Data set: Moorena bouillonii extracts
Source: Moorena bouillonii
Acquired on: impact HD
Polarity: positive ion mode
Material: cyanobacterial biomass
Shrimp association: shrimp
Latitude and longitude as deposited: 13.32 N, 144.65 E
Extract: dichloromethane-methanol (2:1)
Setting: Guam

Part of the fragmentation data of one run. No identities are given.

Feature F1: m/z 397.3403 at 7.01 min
mz: 397.340, 395.400, 394.399, 314.321, 313.320, 312.316, 271.193, 147.093, 125.107, 123.054, 110.040, 109.037, 102.062, 97.035, 95.056, 83.054, 81.037, 69.036
Rel. Int.: 26, 17, 19, 8, 62, 100, 4, 3, 4, 7, 5, 55, 5, 39, 4, 8, 3, 12

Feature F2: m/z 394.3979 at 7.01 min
mz: 394.398, 314.323, 313.319, 312.316, 159.095, 123.053, 109.037, 97.035, 88.044, 83.054, 69.036
Rel. Int.: 32, 2, 21, 100, 1, 1, 11, 8, 2, 2, 2

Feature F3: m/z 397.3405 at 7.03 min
mz: 397.340, 395.401, 395.340, 394.396, 394.345, 314.321, 313.319, 312.316, 271.191, 135.092, 123.055, 109.037, 102.062, 97.035, 88.045, 83.054, 81.037, 69.036
Rel. Int.: 30, 18, 3, 18, 3, 5, 56, 100, 4, 4, 7, 63, 5, 46, 4, 11, 4, 13

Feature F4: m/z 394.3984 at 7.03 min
mz: 394.398, 314.322, 313.319, 312.316, 123.054, 109.037, 102.063, 97.035, 88.045, 83.054, 81.037, 69.036
Rel. Int.: 34, 2, 20, 100, 1, 11, 2, 8, 1, 3, 1, 3

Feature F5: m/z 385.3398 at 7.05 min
mz: 385.340, 367.328, 177.108, 163.090, 161.110, 159.095, 149.109, 147.094, 145.078, 135.092, 133.076, 123.054, 110.040, 109.073, 109.037, 97.035, 95.056, 81.038
Rel. Int.: 35, 10, 5, 7, 5, 6, 5, 5, 5, 4, 5, 18, 8, 5, 100, 56, 7, 5

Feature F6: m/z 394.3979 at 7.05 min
mz: 394.397, 314.323, 313.319, 312.316, 109.037, 102.063, 97.035, 88.044, 69.036
Rel. Int.: 29, 3, 20, 100, 5, 2, 6, 2, 1

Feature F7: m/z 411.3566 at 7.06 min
mz: 411.356, 187.130, 173.113, 163.090, 161.111, 149.110, 147.094, 145.076, 135.093, 133.077, 123.053, 121.075, 109.074, 109.037, 98.039, 97.071, 97.035, 95.056
Rel. Int.: 35, 7, 6, 8, 7, 9, 8, 7, 9, 7, 22, 10, 10, 100, 6, 6, 65, 8

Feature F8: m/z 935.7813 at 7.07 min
mz: 933.673, 932.514, 595.410, 594.412, 386.266, 385.263, 313.175, 312.171, 212.137, 211.136, 210.132, 156.117
Rel. Int.: 1, 1, 2, 4, 1, 5, 3, 13, 2, 13, 100, 2

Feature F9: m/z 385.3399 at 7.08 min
mz: 385.339, 367.328, 173.112, 163.091, 161.111, 159.094, 149.110, 147.094, 145.077, 135.092, 123.054, 110.040, 109.073, 109.037, 107.057, 97.035, 95.055, 81.038
Rel. Int.: 35, 11, 5, 7, 5, 7, 5, 5, 5, 5, 18, 8, 5, 100, 4, 61, 9, 6

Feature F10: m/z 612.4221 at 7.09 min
mz: 610.516, 610.424, 609.490, 609.428, 313.177, 312.172, 284.175, 219.157, 210.132, 185.062, 173.111, 157.063, 156.116, 147.095, 123.091, 109.072, 100.083, 84.997
Rel. Int.: 13, 14, 11, 18, 11, 66, 14, 11, 100, 21, 11, 21, 24, 11, 10, 12, 29, 24

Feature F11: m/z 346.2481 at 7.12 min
mz: 346.247, 162.014, 149.007, 95.061
Rel. Int.: 100, 3, 11, 2

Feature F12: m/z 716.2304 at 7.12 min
mz: 714.569, 497.275, 430.082, 429.083, 373.089, 371.093, 360.023, 359.020, 357.059, 356.064, 355.061, 341.011, 299.051, 284.999, 238.064, 237.064, 225.027, 223.047
Rel. Int.: 11, 15, 13, 36, 11, 23, 21, 51, 14, 28, 100, 16, 35, 20, 19, 79, 18, 19

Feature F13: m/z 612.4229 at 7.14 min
mz: 610.469, 610.424, 609.488, 609.426, 313.173, 312.169, 211.134, 210.133, 185.060, 173.112, 157.063, 156.116, 149.111, 147.094, 105.042, 100.083, 95.055, 84.997
Rel. Int.: 7, 12, 11, 25, 18, 55, 11, 100, 13, 14, 15, 20, 10, 8, 8, 19, 7, 15

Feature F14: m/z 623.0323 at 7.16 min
mz: 623.032, 558.015, 541.006, 540.004, 478.984, 477.986, 475.991, 457.978, 455.983, 415.966, 413.971, 393.964, 373.955, 353.949, 351.952, 331.944, 289.931, 269.922
Rel. Int.: 100, 32, 11, 99, 5, 38, 24, 6, 19, 14, 14, 24, 5, 5, 9, 11, 8, 6

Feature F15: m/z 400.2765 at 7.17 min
mz: 400.277, 398.271, 397.421, 397.344, 364.319, 228.141, 147.095, 123.054, 109.072, 109.038, 100.082, 97.036
Rel. Int.: 100, 7, 13, 3, 3, 4, 6, 5, 6, 5, 15, 5

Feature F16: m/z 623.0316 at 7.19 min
mz: 623.032, 558.014, 541.005, 540.004, 477.986, 475.990, 457.980, 455.983, 415.966, 413.972, 393.964, 373.957, 353.949, 351.953, 331.944, 290.917, 289.932, 269.924
Rel. Int.: 100, 27, 9, 92, 35, 20, 6, 18, 13, 14, 20, 5, 4, 8, 11, 4, 5, 4

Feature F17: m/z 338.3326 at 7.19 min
mz: 338.333, 303.290, 296.323, 257.249, 256.249, 221.099, 184.151, 149.107, 135.090, 114.063, 111.052, 109.073, 102.063, 100.044, 97.072, 97.031, 83.055, 69.034
Rel. Int.: 41, 8, 9, 17, 100, 5, 5, 6, 5, 6, 6, 9, 6, 6, 5, 8, 9, 6

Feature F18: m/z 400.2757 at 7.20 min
mz: 400.275, 398.418, 398.276, 382.354, 381.347, 191.123, 149.110, 147.095, 135.093, 133.075, 123.055, 119.059, 110.039, 109.071, 109.036, 100.082, 98.038, 97.035
Rel. Int.: 100, 3, 3, 4, 3, 4, 4, 5, 4, 5, 8, 4, 3, 3, 35, 5, 3, 21

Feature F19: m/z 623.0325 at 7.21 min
mz: 623.032, 558.015, 541.006, 540.004, 477.987, 475.989, 457.980, 455.982, 415.968, 413.971, 395.959, 393.964, 353.947, 351.951, 331.944, 290.917, 289.931, 269.924
Rel. Int.: 100, 29, 9, 90, 33, 20, 5, 18, 13, 14, 5, 22, 5, 7, 10, 4, 5, 5

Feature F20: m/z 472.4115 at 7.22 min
mz: 472.412, 470.465, 469.452, 469.386, 403.161, 402.157, 400.155, 367.368, 366.365, 360.124, 286.290, 285.285, 284.282, 211.990, 134.071, 112.084, 108.024, 107.021
Rel. Int.: 14, 6, 4, 4, 5, 7, 7, 21, 94, 4, 4, 23, 100, 8, 7, 11, 4, 24

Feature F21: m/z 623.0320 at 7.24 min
mz: 623.032, 558.015, 541.007, 540.004, 477.986, 475.990, 457.978, 455.983, 415.966, 413.971, 393.965, 353.947, 351.950, 331.944, 291.926, 289.932, 287.935, 125.966
Rel. Int.: 99, 34, 10, 100, 36, 23, 7, 22, 14, 14, 22, 4, 9, 13, 4, 7, 4, 5

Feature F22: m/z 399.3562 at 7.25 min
mz: 399.353, 397.339, 396.411, 381.345, 215.161, 213.148, 199.129, 177.108, 173.111, 163.126, 163.090, 161.112, 159.094, 135.093, 123.055, 109.073, 109.037, 97.035
Rel. Int.: 42, 9, 6, 11, 6, 7, 6, 6, 8, 10, 6, 6, 5, 6, 20, 9, 100, 50

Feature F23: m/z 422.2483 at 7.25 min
mz: 422.245, 420.273, 338.345, 115.104, 114.101, 109.072, 109.036
Rel. Int.: 23, 5, 4, 6, 100, 4, 5

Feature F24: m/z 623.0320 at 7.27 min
mz: 623.032, 558.015, 541.008, 540.004, 478.987, 477.986, 475.990, 457.980, 455.983, 415.967, 413.972, 395.959, 393.964, 351.952, 331.945, 329.948, 289.931, 125.966
Rel. Int.: 100, 30, 10, 93, 5, 37, 21, 7, 15, 11, 14, 5, 21, 9, 11, 5, 6, 4

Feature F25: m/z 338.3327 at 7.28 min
mz: 338.331, 303.297, 297.329, 296.320, 257.252, 256.250, 135.092, 131.063, 128.084, 123.090, 121.076, 111.090, 107.059, 100.047, 97.074, 95.055, 83.054, 81.036
Rel. Int.: 39, 7, 6, 7, 12, 100, 14, 6, 9, 6, 6, 9, 6, 9, 12, 13, 8, 6

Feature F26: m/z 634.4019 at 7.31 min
mz: 634.404, 632.497, 631.553, 631.498, 480.274, 479.267, 353.169, 352.165, 297.266, 264.026, 235.113, 232.119, 225.059, 210.131, 207.962, 207.080, 205.964, 105.042
Rel. Int.: 100, 20, 14, 15, 12, 22, 10, 51, 14, 9, 8, 7, 39, 18, 11, 8, 8, 12

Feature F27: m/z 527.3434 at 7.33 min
mz: 527.344, 525.472, 525.306, 524.464, 488.252, 470.235, 457.251, 456.253, 455.247, 416.218, 415.212, 270.238, 267.085, 264.254, 253.136, 200.113, 105.042, 96.038
Rel. Int.: 100, 6, 2, 11, 2, 1, 1, 2, 1, 1, 3, 1, 1, 1, 1, 1, 2, 1

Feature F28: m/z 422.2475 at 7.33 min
mz: 422.245, 420.356, 420.317, 420.266, 378.302, 259.153, 223.083, 184.114, 160.113, 151.127, 122.041, 115.104, 114.100, 109.035, 85.057
Rel. Int.: 12, 3, 4, 4, 4, 3, 4, 4, 7, 3, 6, 10, 100, 8, 4

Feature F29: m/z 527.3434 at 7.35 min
mz: 527.343, 525.452, 524.463, 489.248, 488.247, 457.264, 456.246, 455.257, 416.216, 415.215, 344.123, 270.231, 267.083, 253.142, 237.095, 185.038, 149.110, 105.042
Rel. Int.: 100, 4, 8, 1, 2, 2, 3, 1, 2, 4, 1, 1, 2, 1, 1, 1, 1, 2

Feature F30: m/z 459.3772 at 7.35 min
mz: 459.375, 457.406, 457.358, 457.307, 456.453, 193.066, 149.110, 135.099
Rel. Int.: 100, 5, 9, 9, 8, 4, 4, 4

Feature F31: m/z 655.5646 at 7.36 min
mz: 655.564, 653.505, 652.552, 652.463, 618.409, 402.240, 392.258, 377.264, 316.176, 315.174, 298.168, 270.172, 238.066, 237.064, 109.074, 105.041, 91.024, 90.062
Rel. Int.: 100, 4, 3, 4, 1, 2, 3, 1, 4, 3, 2, 3, 3, 15, 2, 4, 2, 2

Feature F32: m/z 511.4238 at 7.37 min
mz: 509.393, 509.258, 412.345, 411.339, 410.336, 377.348, 376.355, 320.289, 307.274, 306.270, 270.171, 253.087, 250.203, 214.105, 200.088, 109.073, 105.042, 95.056
Rel. Int.: 4, 8, 7, 38, 100, 3, 5, 16, 6, 22, 5, 3, 5, 3, 5, 5, 16, 5

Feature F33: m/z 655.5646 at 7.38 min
mz: 655.564, 653.506, 652.559, 639.389, 638.400, 602.406, 420.244, 402.230, 392.256, 316.181, 315.172, 311.086, 270.174, 238.064, 237.064, 213.098, 210.130, 105.041
Rel. Int.: 100, 4, 2, 1, 2, 2, 2, 2, 2, 2, 4, 2, 3, 4, 19, 1, 2, 5

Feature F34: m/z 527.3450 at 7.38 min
mz: 527.344, 525.454, 525.372, 525.259, 524.463, 488.246, 457.250, 456.253, 455.247, 415.214, 411.321, 270.233, 267.083, 253.141, 233.098, 201.072, 195.079, 105.041
Rel. Int.: 100, 7, 1, 1, 9, 2, 1, 3, 1, 4, 1, 1, 1, 1, 2, 1, 1, 3

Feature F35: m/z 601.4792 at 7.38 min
mz: 601.483, 599.506, 599.469, 599.424, 598.511, 584.473, 583.466, 558.400, 557.396, 361.227, 360.213, 359.211, 347.248, 333.192, 291.178, 275.183, 231.157, 90.062
Rel. Int.: 44, 21, 16, 8, 9, 11, 15, 10, 17, 15, 14, 100, 9, 8, 12, 14, 9, 11

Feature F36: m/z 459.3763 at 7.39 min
mz: 459.377, 457.409, 457.346, 457.313, 457.280, 456.415, 225.025, 122.069, 105.043, 95.056
Rel. Int.: 100, 5, 12, 7, 5, 6, 7, 7, 9, 5

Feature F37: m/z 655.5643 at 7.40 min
mz: 655.564, 653.561, 653.497, 653.469, 652.560, 652.473, 402.238, 392.255, 377.261, 316.180, 315.171, 298.168, 270.173, 239.064, 238.067, 237.064, 213.097, 105.041
Rel. Int.: 100, 2, 3, 2, 3, 2, 3, 2, 2, 4, 4, 2, 4, 3, 4, 20, 2, 3

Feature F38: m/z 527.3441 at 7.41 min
mz: 527.344, 525.447, 525.381, 524.464, 457.264, 456.256, 443.401, 425.344, 416.227, 415.212, 292.289, 283.251, 253.141, 233.096, 195.083, 119.060, 109.073, 105.042
Rel. Int.: 100, 16, 3, 14, 2, 2, 2, 3, 2, 5, 2, 3, 2, 3, 2, 3, 3, 6

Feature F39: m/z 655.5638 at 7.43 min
mz: 655.564, 653.563, 653.498, 652.561, 652.487, 420.245, 402.236, 392.254, 377.259, 375.240, 316.180, 315.174, 311.090, 270.172, 239.061, 238.064, 237.064, 105.042
Rel. Int.: 100, 1, 2, 3, 1, 1, 3, 2, 2, 1, 2, 2, 2, 3, 3, 7, 35, 3

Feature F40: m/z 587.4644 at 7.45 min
mz: 587.463, 585.486, 585.385, 584.539, 584.462, 546.423, 545.424, 474.314, 334.231, 333.229, 331.211, 307.176, 293.195, 291.180, 173.113, 123.016, 105.041, 95.056
Rel. Int.: 100, 39, 3, 5, 4, 2, 4, 5, 11, 49, 2, 4, 6, 7, 3, 2, 3, 3

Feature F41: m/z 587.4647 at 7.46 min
mz: 587.464, 585.484, 584.545, 584.477, 558.020, 546.422, 545.416, 475.314, 474.304, 354.361, 334.232, 333.231, 307.179, 293.197, 291.183, 235.116, 163.089, 105.042
Rel. Int.: 100, 41, 5, 4, 3, 3, 9, 5, 6, 3, 11, 52, 3, 4, 9, 3, 2, 6

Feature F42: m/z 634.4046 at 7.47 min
mz: 634.404, 632.531, 632.448, 632.391, 631.498, 480.272, 479.267, 365.257, 353.165, 352.166, 297.269, 232.115, 226.060, 225.057, 211.136, 210.132, 156.117, 97.073
Rel. Int.: 100, 11, 4, 4, 10, 11, 28, 4, 12, 47, 11, 5, 5, 44, 5, 17, 6, 4

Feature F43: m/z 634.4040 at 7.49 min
mz: 634.404, 632.533, 632.462, 631.488, 480.274, 479.273, 365.260, 353.171, 352.164, 322.207, 297.272, 232.115, 226.065, 225.058, 210.132, 124.997, 109.073, 105.042
Rel. Int.: 100, 12, 4, 7, 9, 20, 4, 9, 47, 3, 8, 6, 5, 33, 20, 3, 3, 4

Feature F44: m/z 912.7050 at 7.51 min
mz: 912.706, 785.605, 659.504, 658.502, 631.244, 618.392, 617.393, 616.392, 558.453, 490.288, 489.291, 479.270, 363.190, 362.186, 352.170, 263.134, 262.130, 210.133
Rel. Int.: 100, 1, 1, 2, 1, 1, 2, 6, 1, 1, 3, 1, 1, 4, 1, 1, 7, 2

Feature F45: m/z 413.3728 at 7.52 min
mz: 413.375, 411.434, 411.354, 410.426, 396.366, 395.360, 199.130, 177.107, 175.128, 163.094, 135.095, 123.053, 119.060, 110.042, 109.037, 105.043, 97.035, 95.057
Rel. Int.: 45, 9, 6, 11, 6, 10, 6, 6, 5, 5, 6, 13, 10, 8, 100, 5, 50, 9

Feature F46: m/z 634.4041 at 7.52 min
mz: 634.404, 632.534, 631.492, 480.274, 479.271, 464.247, 398.269, 361.261, 354.168, 353.170, 352.163, 297.267, 235.115, 232.116, 225.057, 210.132, 156.119, 124.995
Rel. Int.: 100, 9, 9, 11, 26, 3, 4, 4, 3, 11, 44, 12, 5, 4, 48, 17, 5, 5

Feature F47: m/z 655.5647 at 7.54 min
mz: 655.564, 653.546, 653.499, 653.459, 652.562, 652.519, 652.464, 392.255, 377.259, 375.242, 359.243, 316.182, 315.174, 291.178, 105.043
Rel. Int.: 100, 1, 1, 1, 1, 1, 1, 1, 1, 1, 1, 1, 1, 1, 1

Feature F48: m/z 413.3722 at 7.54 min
mz: 413.374, 395.360, 255.195, 231.157, 189.145, 173.113, 161.110, 149.109, 145.080, 123.089, 123.054, 110.040, 109.037, 107.058, 98.039, 97.036, 95.056, 91.023
Rel. Int.: 44, 9, 6, 5, 6, 8, 7, 8, 7, 5, 15, 9, 100, 5, 6, 46, 10, 5

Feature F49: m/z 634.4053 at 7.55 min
mz: 634.404, 632.536, 632.431, 632.316, 631.486, 480.271, 479.270, 408.339, 353.163, 352.165, 297.265, 235.114, 232.114, 226.060, 225.057, 210.133, 156.115, 124.995
Rel. Int.: 100, 8, 4, 4, 8, 5, 25, 4, 9, 45, 8, 7, 5, 7, 56, 19, 4, 4

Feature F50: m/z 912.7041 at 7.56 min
mz: 912.705, 910.568, 909.553, 757.577, 659.499, 632.255, 631.251, 617.398, 616.389, 537.226, 490.299, 489.297, 479.264, 362.190, 352.163, 263.130, 262.129, 210.134
Rel. Int.: 100, 3, 3, 1, 2, 1, 3, 1, 3, 2, 1, 3, 2, 2, 1, 1, 6, 2

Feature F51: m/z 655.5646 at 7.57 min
mz: 655.565, 653.517, 653.465, 653.422, 652.525, 392.256, 377.258, 375.242, 359.249, 105.042
Rel. Int.: 100, 1, 1, 1, 1, 1, 2, 2, 1, 1

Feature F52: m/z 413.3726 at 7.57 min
mz: 413.371, 395.365, 231.155, 227.167, 201.147, 177.108, 175.126, 163.126, 159.093, 149.109, 145.077, 133.077, 123.054, 109.037, 107.057, 97.035, 95.056, 93.041
Rel. Int.: 40, 11, 6, 6, 5, 7, 6, 7, 9, 10, 7, 6, 15, 100, 6, 62, 7, 7

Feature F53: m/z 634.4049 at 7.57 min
mz: 634.405, 632.548, 632.513, 632.450, 631.533, 631.488, 596.350, 480.275, 479.268, 408.340, 353.170, 352.166, 297.270, 235.115, 232.114, 226.060, 225.058, 210.131
Rel. Int.: 100, 5, 7, 4, 6, 6, 4, 7, 24, 4, 12, 44, 8, 7, 8, 4, 40, 17

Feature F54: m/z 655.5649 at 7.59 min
mz: 655.564, 653.535, 652.564, 392.256, 377.258, 375.245, 359.251, 210.131, 105.041
Rel. Int.: 100, 1, 1, 1, 1, 1, 1, 1, 1

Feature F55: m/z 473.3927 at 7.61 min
mz: 473.391, 471.417, 471.320, 471.225, 470.456, 320.282, 181.063, 114.103, 105.042
Rel. Int.: 100, 4, 7, 4, 5, 4, 3, 3, 10

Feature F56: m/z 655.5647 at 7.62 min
mz: 655.564, 653.468, 652.562, 392.253, 377.257, 375.245, 105.041
Rel. Int.: 100, 1, 1, 1, 2, 2, 1

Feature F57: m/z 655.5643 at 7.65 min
mz: 655.564, 653.532, 653.480, 652.551, 652.499, 392.258, 377.261, 375.243, 359.246, 249.129
Rel. Int.: 100, 1, 1, 1, 1, 1, 1, 1, 1, 1

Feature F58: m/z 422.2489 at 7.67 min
mz: 422.254, 419.272, 378.292, 342.354, 341.355, 340.349, 335.166, 323.221, 291.147, 267.107, 251.114, 237.093, 166.101, 160.111, 131.025, 123.017, 115.105, 114.101
Rel. Int.: 18, 4, 5, 5, 21, 93, 6, 6, 4, 4, 6, 10, 6, 6, 4, 4, 9, 100

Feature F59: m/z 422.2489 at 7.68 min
mz: 422.251, 420.362, 420.312, 374.261, 361.188, 341.354, 340.348, 283.105, 223.083, 209.061, 205.063, 184.114, 179.051, 160.112, 121.039, 115.103, 114.101, 85.057
Rel. Int.: 16, 7, 6, 4, 5, 19, 60, 4, 4, 5, 4, 5, 5, 7, 5, 5, 100, 4

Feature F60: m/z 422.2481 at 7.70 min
mz: 422.247, 420.299, 420.235, 419.265, 363.169, 354.368, 341.348, 340.348, 307.135, 277.126, 237.095, 183.041, 166.102, 160.110, 121.039, 115.104, 114.100, 105.041
Rel. Int.: 9, 4, 4, 4, 7, 5, 8, 33, 4, 6, 6, 4, 6, 8, 6, 6, 100, 7

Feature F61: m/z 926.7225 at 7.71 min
mz: 926.722, 630.408, 503.306, 447.109, 446.114, 445.118, 431.080, 429.083, 372.096, 371.093, 359.022, 357.061, 356.061, 355.062, 342.013, 299.052, 262.127, 223.051
Rel. Int.: 100, 6, 4, 3, 3, 4, 3, 12, 5, 9, 14, 6, 9, 26, 3, 9, 4, 4

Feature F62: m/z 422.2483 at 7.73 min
mz: 422.251, 420.273, 419.302, 356.229, 354.370, 340.350, 295.142, 235.115, 184.112, 166.101, 163.050, 160.114, 123.017, 121.072, 121.038, 115.104, 114.101, 100.083
Rel. Int.: 16, 4, 3, 3, 4, 4, 3, 4, 3, 5, 3, 3, 3, 3, 7, 10, 100, 7

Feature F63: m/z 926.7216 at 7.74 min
mz: 926.720, 631.416, 630.411, 503.310, 430.082, 429.083, 376.207, 372.099, 371.094, 359.017, 357.054, 356.063, 355.061, 341.009, 299.050, 297.074, 262.127, 223.046
Rel. Int.: 100, 3, 7, 4, 4, 7, 2, 2, 6, 4, 3, 6, 14, 3, 4, 3, 5, 3

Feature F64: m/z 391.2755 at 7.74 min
mz: 391.274, 389.291, 389.254, 389.226, 333.195, 168.976, 167.973, 148.999, 134.070, 114.101, 100.084
Rel. Int.: 43, 9, 11, 10, 6, 7, 100, 7, 7, 13, 5

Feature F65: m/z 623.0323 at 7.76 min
mz: 623.032, 620.537, 559.023, 558.016, 541.004, 540.004, 478.983, 477.986, 475.991, 457.976, 455.984, 415.965, 413.973, 393.964, 353.947, 351.954, 331.946, 289.931
Rel. Int.: 100, 11, 6, 28, 9, 92, 6, 35, 20, 6, 16, 11, 13, 21, 7, 7, 17, 8

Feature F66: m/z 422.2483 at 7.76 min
mz: 422.244, 420.274, 419.270, 363.163, 354.362, 251.110, 223.076, 207.085, 193.064, 181.062, 179.050, 166.101, 160.112, 123.014, 115.105, 114.100, 95.057, 79.023
Rel. Int.: 19, 6, 5, 6, 4, 5, 3, 3, 6, 4, 3, 7, 5, 3, 7, 100, 3, 3

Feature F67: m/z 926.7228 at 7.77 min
mz: 926.721, 799.615, 673.523, 672.512, 631.413, 630.406, 573.199, 504.303, 503.305, 429.081, 376.203, 359.021, 299.056, 262.128, 224.149, 156.115
Rel. Int.: 100, 2, 1, 1, 1, 5, 1, 2, 3, 1, 4, 1, 1, 6, 2, 2

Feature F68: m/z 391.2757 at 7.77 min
mz: 391.276, 389.221, 389.181, 335.168, 305.162, 221.095, 168.974, 167.972, 148.999, 134.070
Rel. Int.: 51, 9, 5, 6, 6, 5, 8, 100, 5, 5

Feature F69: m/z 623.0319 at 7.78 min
mz: 623.032, 620.541, 558.015, 541.008, 540.004, 477.985, 475.989, 457.980, 455.983, 415.966, 413.971, 393.965, 373.958, 353.947, 351.953, 331.944, 289.932, 269.923
Rel. Int.: 100, 14, 30, 14, 98, 34, 21, 5, 18, 11, 15, 26, 6, 5, 8, 13, 8, 5

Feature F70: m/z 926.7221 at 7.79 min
mz: 926.722, 799.624, 771.582, 672.516, 631.408, 630.412, 573.205, 558.448, 504.306, 503.303, 493.286, 376.199, 371.094, 355.063, 299.049, 263.133, 262.129, 224.147
Rel. Int.: 100, 2, 1, 2, 2, 5, 1, 1, 2, 2, 2, 2, 2, 3, 2, 1, 8, 2

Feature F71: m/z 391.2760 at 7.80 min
mz: 391.275, 389.242, 223.085, 169.969, 168.975, 167.973
Rel. Int.: 49, 9, 6, 9, 13, 100

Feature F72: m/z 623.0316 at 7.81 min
mz: 623.031, 620.535, 558.014, 541.005, 540.004, 478.981, 477.985, 475.991, 457.977, 455.984, 415.967, 413.970, 393.964, 373.956, 351.953, 331.945, 290.913, 289.933
Rel. Int.: 99, 12, 32, 12, 100, 6, 40, 24, 6, 20, 13, 15, 29, 5, 9, 15, 5, 8

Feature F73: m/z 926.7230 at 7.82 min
mz: 926.722, 925.095, 799.619, 672.511, 631.414, 630.415, 603.267, 521.257, 504.311, 503.305, 376.200, 341.006, 262.125, 156.120, 105.042
Rel. Int.: 100, 1, 2, 1, 3, 3, 1, 1, 1, 2, 3, 1, 5, 1, 1

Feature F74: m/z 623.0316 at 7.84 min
mz: 623.031, 620.538, 559.021, 558.015, 541.006, 540.004, 477.985, 475.990, 457.974, 455.981, 415.966, 413.971, 393.965, 353.946, 351.950, 331.944, 290.913, 289.932
Rel. Int.: 88, 12, 4, 24, 10, 100, 32, 19, 5, 17, 11, 12, 19, 6, 7, 10, 6, 6
